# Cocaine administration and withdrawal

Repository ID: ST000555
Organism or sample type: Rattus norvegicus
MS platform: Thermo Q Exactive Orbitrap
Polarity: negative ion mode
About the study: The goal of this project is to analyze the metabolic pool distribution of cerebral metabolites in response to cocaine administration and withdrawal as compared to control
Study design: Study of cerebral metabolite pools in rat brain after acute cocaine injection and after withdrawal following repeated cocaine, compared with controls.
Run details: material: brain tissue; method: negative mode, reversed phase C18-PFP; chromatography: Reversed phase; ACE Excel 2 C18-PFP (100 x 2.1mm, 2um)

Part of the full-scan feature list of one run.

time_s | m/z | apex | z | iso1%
188 | 190.1 | 6.9e3 | - | -
189 | 754.0 | 4.1e4 | 1 | 59
189 | 998.7 | 2.1e4 | 1 | 31
189 | 700.7 | 1.9e4 | - | -
189 | 795.0 | 1.5e4 | 1 | 47
189 | 996.7 | 1.5e4 | 1 | 50
189 | 868.7 | 1.4e4 | - | -
189 | 585.3 | 1.1e4 | 1 | 43
189 | 527.1 | 9.6e3 | - | -
189 | 881.4 | 8.4e3 | 1 | 31
189 | 284.2 | 7.0e3 | - | -
189 | 995.0 | 6.7e3 | - | -
189 | 981.4 | 6.6e3 | - | -
189 | 702.7 | 2.0e4 | 1 | 31
189 | 993.3 | 2.0e4 | - | -
189 | 792.8 | 1.6e4 | 1 | 47
189 | 869.0 | 9.8e3 | - | -
189 | 330.2 | 8.5e3 | - | -
189 | 872.2 | 8.3e3 | - | -
189 | 997.6 | 7.3e3 | - | -
190 | 458.1 | 2.9e4 | 1 | 33
190 | 701.7 | 1.9e4 | - | -
190 | 957.1 | 9.3e3 | - | -
190 | 319.1 | 7.3e3 | - | -
190 | 718.2 | 1.0e4 | - | -
190 | 354.2 | 7.8e3 | - | -
191 | 605.1 | 1.2e4 | 1 | 42
191 | 763.3 | 7.2e3 | - | -
191 | 988.7 | 2.8e4 | 1 | 42
192 | 473.3 | 8.4e3 | - | -
192 | 537.3 | 8.4e3 | - | -
193 | 691.3 | 8.0e3 | 1 | 50
193 | 961.6 | 2.1e4 | 1 | 36
193 | 739.8 | 9.5e3 | 1 | 57
194 | 991.2 | 6.9e3 | - | -
194 | 488.2 | 4.0e4 | 1 | 28
194 | 285.2 | 1.7e4 | 1 | 24
194 | 505.3 | 9.7e3 | 1 | 39
195 | 962.1 | 1.4e4 | - | -
195 | 376.1 | 1.1e4 | - | -
195 | 965.2 | 9.2e3 | - | -
195 | 979.9 | 8.3e3 | 1 | 94
195 | 951.6 | 6.9e3 | - | -
196 | 927.3 | 1.8e4 | 1 | 28
196 | 555.7 | 1.6e4 | - | -
196 | 636.3 | 1.0e4 | 1 | 45
196 | 391.2 | 7.7e3 | - | -
196 | 694.7 | 3.1e4 | 1 | 71
196 | 458.2 | 2.6e4 | 1 | 36
196 | 796.2 | 8.0e3 | 1 | 51
196 | 204.1 | 7.5e3 | - | -
196 | 967.0 | 6.9e3 | 1 | 73
196 | 359.1 | 1.3e4 | - | -
196 | 346.2 | 9.9e3 | - | -
196 | 697.2 | 8.1e3 | 1 | 32
196 | 967.2 | 8.0e3 | 1 | 63
196 | 190.1 | 7.4e3 | - | -
196 | 789.4 | 7.1e3 | - | -
196 | 790.0 | 6.6e3 | - | -
197 | 988.8 | 8.4e3 | - | -
197 | 390.3 | 1.2e4 | - | -
197 | 827.1 | 7.2e3 | 1 | 40
197 | 790.8 | 7.1e3 | - | -
198 | 822.3 | 8.2e3 | 1 | 66
198 | 746.0 | 1.3e4 | - | -
198 | 322.3 | 9.8e3 | - | -
198 | 341.2 | 9.0e3 | - | -
198 | 197.0 | 8.6e3 | - | -
198 | 263.1 | 7.5e3 | - | -
200 | 476.2 | 1.9e4 | 1 | 32
200 | 255.2 | 1.6e4 | - | -
200 | 637.9 | 1.2e4 | - | -
200 | 850.7 | 1.1e4 | 1 | 62
200 | 407.2 | 8.9e3 | 1 | 44
200 | 344.3 | 7.8e3 | - | -
200 | 850.9 | 1.9e4 | - | -
200 | 243.2 | 1.5e4 | - | -
200 | 708.6 | 1.1e4 | - | -
200 | 240.1 | 7.7e3 | - | -
201 | 658.7 | 7.6e3 | - | -
201 | 988.2 | 3.2e4 | 1 | 32
201 | 670.2 | 2.8e4 | - | -
201 | 893.7 | 1.8e4 | 1 | 25
201 | 354.2 | 8.8e3 | - | -
202 | 304.1 | 4.1e4 | 1 | 17
202 | 359.2 | 1.6e4 | 1 | 28
202 | 405.3 | 1.0e4 | 1 | 28
202 | 696.7 | 7.3e3 | - | -
202 | 372.2 | 7.0e3 | - | -
203 | 430.5 | 1.3e4 | - | -
203 | 429.2 | 9.3e3 | - | -
203 | 493.3 | 8.6e3 | 1 | 43
203 | 279.2 | 7.9e3 | - | -
203 | 796.5 | 7.3e3 | - | -
203 | 797.2 | 6.8e3 | - | -
203 | 292.1 | 2.9e4 | 1 | 24
203 | 215.1 | 7.0e3 | - | -
203 | 481.3 | 6.8e3 | 1 | 51
204 | 460.2 | 3.0e4 | 1 | 34
204 | 190.0 | 9.7e3 | 1 | 20
204 | 720.8 | 2.8e4 | 1 | 16
204 | 540.3 | 1.8e4 | 1 | 13
204 | 322.2 | 1.5e4 | - | -
204 | 379.3 | 7.9e3 | - | -
204 | 390.2 | 6.7e3 | - | -
205 | 488.2 | 3.0e4 | 1 | 26
205 | 605.1 | 1.9e4 | 1 | 31
205 | 633.3 | 8.2e3 | - | -
206 | 787.8 | 1.8e4 | 1 | 35
206 | 487.5 | 9.7e3 | - | -
206 | 924.2 | 7.5e3 | - | -
206 | 903.1 | 1.3e4 | 1 | 38
206 | 902.3 | 9.6e3 | - | -
206 | 794.0 | 7.9e3 | - | -
206 | 601.7 | 7.4e3 | - | -
206 | 537.4 | 7.4e3 | - | -
207 | 783.1 | 4.1e4 | 1 | 24
207 | 324.3 | 2.2e4 | 1 | 28
207 | 281.2 | 1.8e4 | 1 | 26
207 | 255.2 | 1.7e4 | - | -
208 | 866.6 | 3.8e4 | - | -
208 | 925.6 | 2.7e4 | - | -
208 | 952.1 | 1.5e4 | 1 | 44
208 | 979.4 | 1.0e4 | - | -
208 | 382.3 | 8.9e3 | - | -
208 | 967.4 | 6.8e3 | - | -
208 | 809.5 | 6.8e3 | - | -
208 | 596.4 | 2.9e4 | - | -
208 | 381.3 | 2.0e4 | - | -
208 | 906.0 | 1.3e4 | 1 | 43
208 | 948.2 | 1.2e4 | - | -
208 | 867.1 | 1.1e4 | - | -
208 | 925.1 | 9.1e3 | - | -
208 | 989.8 | 8.9e3 | - | -
208 | 239.1 | 8.3e3 | - | -
208 | 978.6 | 7.7e3 | - | -
209 | 893.9 | 1.1e4 | - | -
209 | 443.3 | 1.1e4 | - | -
209 | 926.1 | 1.0e4 | - | -
209 | 129.1 | 1.0e4 | - | -
209 | 698.4 | 1.3e4 | - | -
209 | 433.1 | 1.1e4 | 1 | 28
210 | 386.3 | 1.7e4 | 1 | 28
210 | 493.3 | 1.4e4 | 1 | 33
210 | 663.6 | 1.3e4 | 1 | 35
210 | 708.2 | 1.0e4 | - | -
210 | 350.3 | 8.1e3 | - | -
210 | 792.1 | 7.7e3 | - | -
210 | 491.3 | 7.2e3 | - | -
211 | 801.7 | 1.7e4 | 1 | 44
211 | 994.3 | 1.1e4 | - | -
211 | 467.0 | 1.3e4 | 1 | 48
211 | 723.8 | 1.1e4 | - | -
211 | 195.1 | 1.1e4 | 1 | 18
211 | 323.2 | 7.5e3 | - | -
211 | 578.4 | 2.4e4 | - | -
211 | 964.2 | 2.0e4 | - | -
212 | 964.8 | 2.4e4 | - | -
212 | 207.1 | 1.4e4 | - | -
212 | 773.9 | 1.2e4 | 1 | 34
212 | 935.7 | 8.4e3 | - | -
212 | 654.4 | 8.0e3 | - | -
212 | 375.1 | 1.7e4 | - | -
212 | 708.6 | 1.4e4 | 1 | 23
212 | 415.3 | 1.4e4 | 1 | 33
212 | 619.1 | 9.6e3 | - | -
212 | 682.3 | 8.8e3 | 1 | 50
213 | 872.8 | 1.4e4 | 1 | 40
213 | 141.0 | 8.4e3 | - | -
213 | 370.2 | 7.7e3 | - | -
214 | 959.8 | 2.9e4 | - | -
214 | 344.2 | 9.0e3 | 1 | 35
214 | 971.5 | 7.0e3 | - | -
214 | 960.2 | 3.3e4 | 1 | 22
214 | 959.3 | 1.6e4 | - | -
214 | 888.8 | 1.5e4 | 1 | 40
214 | 970.9 | 1.0e4 | - | -
215 | 944.1 | 1.1e4 | - | -
215 | 365.3 | 6.8e3 | - | -
215 | 375.1 | 1.1e4 | 1 | 41
215 | 639.4 | 8.6e3 | - | -
215 | 988.2 | 7.3e3 | - | -
216 | 414.2 | 8.8e3 | - | -
216 | 372.2 | 7.2e3 | - | -
216 | 301.2 | 1.1e4 | 1 | 29
216 | 533.2 | 7.7e3 | 1 | 41
217 | 909.1 | 3.7e4 | 1 | 45
217 | 908.2 | 8.8e3 | - | -
217 | 487.3 | 2.1e4 | 1 | 40
217 | 527.0 | 1.8e4 | 1 | 31
217 | 512.4 | 1.3e4 | - | -
217 | 489.4 | 7.9e3 | - | -
217 | 473.3 | 7.2e3 | - | -
218 | 742.3 | 3.8e4 | 1 | 22
218 | 928.1 | 2.9e4 | - | -
218 | 995.2 | 2.5e4 | 1 | 52
218 | 618.3 | 2.3e4 | - | -
218 | 795.2 | 1.1e4 | 1 | 30
218 | 865.8 | 1.0e4 | - | -
218 | 917.8 | 9.3e3 | 1 | 38
218 | 265.2 | 8.5e3 | - | -
218 | 876.0 | 7.2e3 | - | -
218 | 865.2 | 1.8e4 | - | -
218 | 816.6 | 7.3e3 | - | -
219 | 794.5 | 1.9e4 | 1 | 64
219 | 927.8 | 1.2e4 | - | -
219 | 568.5 | 1.2e4 | 1 | 27
219 | 758.3 | 1.1e4 | - | -
219 | 927.3 | 1.0e4 | - | -
220 | 760.5 | 1.2e4 | - | -
220 | 981.7 | 9.4e3 | - | -
220 | 648.3 | 8.7e3 | 1 | 42
220 | 227.1 | 7.3e3 | - | -
220 | 243.1 | 6.8e3 | - | -
220 | 271.0 | 1.4e4 | - | -
220 | 926.7 | 1.3e4 | - | -
220 | 653.8 | 8.9e3 | - | -
221 | 903.4 | 2.8e4 | 1 | 57
221 | 836.8 | 1.4e4 | 1 | 65
221 | 698.4 | 1.1e4 | 1 | 39
221 | 898.5 | 8.7e3 | - | -
221 | 979.3 | 7.6e3 | - | -
221 | 428.3 | 2.2e4 | 1 | 30
221 | 944.7 | 1.2e4 | - | -
221 | 669.2 | 9.0e3 | 1 | 51
221 | 917.2 | 7.6e3 | - | -
221 | 836.5 | 7.5e3 | - | -
222 | 933.7 | 2.6e4 | 1 | 77
222 | 405.3 | 1.2e4 | - | -
222 | 197.1 | 8.7e3 | - | -
222 | 937.9 | 8.3e3 | 1 | 72
222 | 485.4 | 8.0e3 | - | -
222 | 575.4 | 1.2e4 | 1 | 41
222 | 938.3 | 1.0e4 | 1 | 57
222 | 408.2 | 1.0e4 | - | -
222 | 986.3 | 1.0e4 | 1 | 76
222 | 694.5 | 9.5e3 | - | -
222 | 325.2 | 7.7e3 | - | -
223 | 726.6 | 1.9e4 | - | -
223 | 143.1 | 1.4e4 | 1 | 18
223 | 486.4 | 8.7e3 | - | -
223 | 526.0 | 8.5e3 | - | -
223 | 430.4 | 8.4e3 | - | -
223 | 581.2 | 7.3e3 | 1 | 34
223 | 358.2 | 1.2e4 | - | -
223 | 458.2 | 7.5e3 | - | -
223 | 295.2 | 7.2e3 | - | -
224 | 879.2 | 3.5e4 | - | -
224 | 959.3 | 1.4e4 | - | -
224 | 892.2 | 1.4e4 | 1 | 41
224 | 931.5 | 7.5e3 | 1 | 90
224 | 604.9 | 6.8e3 | - | -
224 | 891.5 | 1.5e4 | - | -
224 | 587.0 | 8.6e3 | - | -
224 | 463.4 | 7.4e3 | - | -
224 | 890.2 | 6.8e3 | - | -
225 | 881.3 | 3.7e4 | - | -
225 | 905.4 | 2.6e4 | 1 | 31
225 | 589.4 | 1.3e4 | 1 | 33
225 | 577.4 | 7.8e3 | 1 | 44
226 | 493.3 | 9.5e3 | - | -
226 | 241.1 | 2.2e4 | 1 | 17
226 | 341.2 | 2.1e4 | 1 | 20
226 | 496.3 | 7.7e3 | 1 | 40
226 | 364.2 | 7.2e3 | - | -
227 | 902.3 | 2.4e4 | 1 | 46
227 | 975.4 | 1.8e4 | - | -
227 | 872.1 | 1.3e4 | - | -
227 | 460.3 | 8.3e3 | - | -
227 | 502.3 | 7.2e3 | 1 | 41
227 | 902.1 | 3.2e4 | 1 | 34
227 | 850.6 | 1.5e4 | - | -
227 | 991.1 | 8.0e3 | - | -
227 | 913.0 | 7.4e3 | - | -
228 | 980.9 | 3.1e4 | 1 | 63
228 | 995.7 | 1.3e4 | 1 | 51
228 | 430.4 | 1.0e4 | - | -
228 | 330.3 | 8.7e3 | - | -
228 | 299.2 | 7.3e3 | - | -
228 | 336.3 | 6.9e3 | - | -
228 | 387.3 | 6.8e3 | 1 | 30
228 | 991.5 | 1.4e4 | 1 | 50
228 | 454.3 | 8.8e3 | 1 | 33
228 | 589.4 | 8.3e3 | 1 | 56
228 | 646.2 | 8.2e3 | - | -
228 | 439.2 | 7.9e3 | - | -
229 | 869.5 | 2.5e4 | 1 | 44
229 | 980.2 | 2.4e4 | - | -
229 | 789.4 | 2.0e4 | 1 | 32
229 | 873.7 | 1.5e4 | - | -
229 | 923.7 | 8.1e3 | - | -
230 | 228.2 | 2.5e4 | - | -
230 | 479.2 | 1.7e4 | 1 | 35
230 | 621.2 | 8.7e3 | - | -
231 | 872.6 | 9.8e3 | - | -
231 | 843.5 | 7.9e3 | 1 | 63
231 | 281.2 | 1.9e4 | - | -
231 | 494.2 | 1.7e4 | 1 | 26
232 | 364.2 | 1.6e4 | 1 | 30
232 | 317.2 | 1.5e4 | - | -
232 | 859.8 | 9.4e3 | - | -
233 | 570.2 | 3.2e4 | 1 | 29
233 | 346.2 | 2.5e4 | 1 | 30
233 | 363.2 | 1.1e4 | - | -
233 | 477.4 | 2.7e4 | 1 | 26
233 | 499.3 | 7.4e3 | 1 | 49
234 | 430.4 | 1.6e4 | 1 | 33
234 | 307.1 | 1.0e4 | 1 | 20
234 | 513.3 | 1.2e4 | 1 | 44
234 | 411.3 | 8.5e3 | - | -
235 | 250.7 | 2.8e4 | - | -
235 | 596.9 | 2.7e4 | 1 | 9
235 | 796.2 | 1.6e4 | 1 | 33
235 | 225.1 | 1.2e4 | - | -
235 | 373.3 | 9.7e3 | - | -
235 | 350.3 | 9.6e3 | - | -
236 | 309.1 | 7.7e3 | - | -
236 | 228.2 | 8.7e3 | - | -
237 | 932.5 | 1.2e4 | - | -
237 | 483.3 | 1.1e4 | 1 | 45
237 | 931.4 | 9.0e3 | - | -
237 | 680.3 | 2.1e4 | - | -
237 | 554.2 | 7.2e3 | - | -
238 | 393.2 | 1.4e4 | 1 | 29
238 | 265.0 | 1.8e4 | 1 | 13
238 | 411.3 | 7.4e3 | 1 | 34
239 | 991.7 | 3.7e4 | 1 | 66
239 | 469.3 | 8.9e3 | - | -
239 | 242.2 | 1.7e4 | - | -
239 | 269.1 | 1.0e4 | - | -
239 | 458.3 | 8.5e3 | - | -
239 | 274.2 | 1.8e4 | 1 | 18
240 | 403.3 | 9.3e3 | 1 | 42
240 | 958.7 | 1.8e4 | 1 | 19
240 | 444.3 | 1.4e4 | - | -
240 | 896.4 | 1.1e4 | 1 | 58
240 | 298.2 | 1.0e4 | 1 | 28
241 | 557.3 | 4.1e4 | 1 | 32
241 | 939.2 | 1.6e4 | 1 | 54
242 | 392.3 | 2.2e4 | 1 | 42
242 | 994.5 | 1.2e4 | - | -
242 | 930.5 | 7.5e3 | - | -
242 | 510.2 | 1.3e4 | - | -
242 | 313.2 | 6.8e3 | - | -
243 | 332.1 | 3.9e4 | 1 | 20
243 | 442.3 | 1.9e4 | 1 | 34
243 | 940.4 | 1.3e4 | 1 | 59
243 | 413.3 | 7.9e3 | - | -
243 | 946.7 | 6.8e3 | - | -
244 | 714.8 | 8.9e3 | 1 | 47
244 | 377.1 | 2.1e4 | 1 | 37
244 | 253.1 | 1.2e4 | 1 | 26
244 | 311.2 | 9.7e3 | 1 | 24
245 | 410.3 | 2.3e4 | 1 | 34
245 | 908.4 | 1.5e4 | - | -
245 | 914.4 | 8.4e3 | 1 | 39
245 | 155.2 | 1.4e4 | - | -
246 | 271.2 | 2.0e4 | 1 | 12
246 | 532.3 | 1.2e4 | - | -
246 | 458.4 | 1.7e4 | - | -
246 | 321.2 | 1.0e4 | 1 | 32
246 | 145.1 | 9.6e3 | 1 | 15
246 | 621.4 | 9.1e3 | 1 | 30
246 | 984.2 | 7.8e3 | 1 | 96
246 | 593.0 | 7.7e3 | - | -
247 | 401.4 | 1.4e4 | 1 | 28
247 | 889.4 | 1.0e4 | 1 | 34
247 | 557.3 | 9.5e3 | - | -
247 | 444.3 | 4.0e4 | 1 | 37
247 | 772.1 | 8.2e3 | - | -
247 | 755.3 | 8.0e3 | - | -
247 | 816.4 | 7.4e3 | 1 | 39
248 | 143.1 | 3.4e4 | 1 | 18
248 | 531.3 | 3.1e4 | - | -
248 | 141.1 | 2.3e4 | - | -
248 | 442.3 | 1.5e4 | - | -
248 | 793.2 | 1.1e4 | 1 | 64
248 | 443.4 | 8.9e3 | - | -
248 | 770.9 | 8.2e3 | - | -
248 | 305.3 | 8.0e3 | - | -
248 | 615.1 | 7.0e3 | - | -
248 | 274.1 | 3.5e4 | 1 | 14
248 | 544.4 | 1.9e4 | 1 | 24
248 | 767.5 | 8.9e3 | - | -
248 | 875.2 | 7.5e3 | - | -
249 | 616.2 | 2.0e4 | 1 | 47
249 | 469.4 | 9.3e3 | 1 | 41
249 | 906.0 | 9.2e3 | - | -
249 | 638.3 | 8.5e3 | - | -
250 | 410.2 | 3.9e4 | 1 | 26
250 | 332.2 | 8.6e3 | - | -
250 | 127.1 | 7.3e3 | - | -
250 | 809.2 | 1.9e4 | 1 | 39
250 | 466.2 | 1.4e4 | - | -
250 | 480.7 | 1.2e4 | - | -
250 | 831.3 | 9.4e3 | 1 | 51
250 | 455.3 | 8.5e3 | - | -
250 | 437.3 | 7.2e3 | - | -
250 | 860.3 | 6.9e3 | - | -
251 | 250.7 | 1.8e4 | - | -
